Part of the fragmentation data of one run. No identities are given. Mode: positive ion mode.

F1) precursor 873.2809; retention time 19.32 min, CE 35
292.9702 (61), 407.0529 (64), 556.2030 (89), 563.6426 (100), 595.4490 (85), 685.8552 (75), 766.9355 (82), 783.3373 (64), 789.7799 (66), 819.0899 (77), 835.9693 (74), 852.9379 (61), 855.2863 (78), 857.5248 (69)

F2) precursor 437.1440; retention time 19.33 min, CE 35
205.1397 (3), 249.1567 (4), 267.0325 (26), 273.1413 (5), 279.1003 (3), 285.1552 (100), 291.1217 (23), 296.9809 (5), 315.0471 (10), 333.0247 (7), 357.1003 (13), 383.1342 (5), 401.0476 (17), 419.0321 (43)

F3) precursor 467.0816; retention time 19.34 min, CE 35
153.0460 (49), 191.1666 (4), 209.0726 (3), 237.0897 (70), 238.1668 (4), 260.9917 (12), 267.1584 (3), 279.0941 (18), 285.0420 (7), 297.0206 (19), 430.9611 (4), 448.3901 (12), 449.0206 (100), 450.0047 (13)

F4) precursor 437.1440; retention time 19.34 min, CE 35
267.0356 (30), 268.0564 (4), 273.0960 (5), 285.0663 (100), 286.0582 (9), 291.1403 (22), 296.9947 (5), 315.0453 (8), 333.0167 (6), 357.0452 (13), 383.0775 (4), 400.9393 (16), 419.0109 (42), 420.1078 (7)

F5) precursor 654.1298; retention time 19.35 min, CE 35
237.0804 (4), 449.0939 (4), 466.9109 (100), 553.7571 (4)

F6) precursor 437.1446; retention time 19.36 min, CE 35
163.0992 (3), 249.1261 (4), 267.0813 (30), 273.1291 (6), 279.0120 (3), 285.0696 (100), 291.0922 (25), 296.9817 (5), 315.0356 (9), 333.0426 (7), 357.0753 (15), 383.1783 (6), 400.9966 (18), 419.0143 (45)

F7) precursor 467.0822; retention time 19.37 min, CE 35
153.0172 (47), 191.1198 (3), 209.1522 (3), 233.0352 (2), 237.0545 (65), 261.0505 (11), 267.0258 (3), 279.0365 (16), 285.1364 (8), 297.0785 (17), 321.1791 (2), 431.0306 (5), 449.0236 (100), 450.0849 (8)

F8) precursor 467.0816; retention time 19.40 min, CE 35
152.9769 (43), 191.1356 (4), 209.2004 (2), 233.1528 (2), 237.0626 (58), 238.2062 (3), 261.0187 (11), 267.1016 (3), 279.2286 (14), 285.1505 (8), 297.0479 (18), 431.0381 (5), 448.9749 (100), 450.1230 (11)

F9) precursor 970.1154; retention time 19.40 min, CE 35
782.9099 (100), 783.8895 (2)

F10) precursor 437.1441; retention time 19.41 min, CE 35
163.1164 (4), 205.2147 (3), 249.1716 (7), 267.0060 (34), 273.2253 (6), 285.0989 (100), 291.0971 (22), 296.9395 (5), 314.9939 (12), 333.1364 (7), 357.1707 (14), 383.1611 (6), 401.0019 (21), 419.1025 (56)

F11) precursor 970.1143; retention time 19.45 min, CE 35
782.9573 (100)

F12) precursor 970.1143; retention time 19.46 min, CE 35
783.0301 (29), 783.9767 (100)

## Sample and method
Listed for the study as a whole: Jatropha curcas, blank sample
Instrument: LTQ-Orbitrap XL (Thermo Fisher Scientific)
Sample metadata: isolate: KDRI2022_SE15_JC0001; organism: Jatropha curcas; dev stage: stage 1 (female flower-buds); tissue: fruit
Title: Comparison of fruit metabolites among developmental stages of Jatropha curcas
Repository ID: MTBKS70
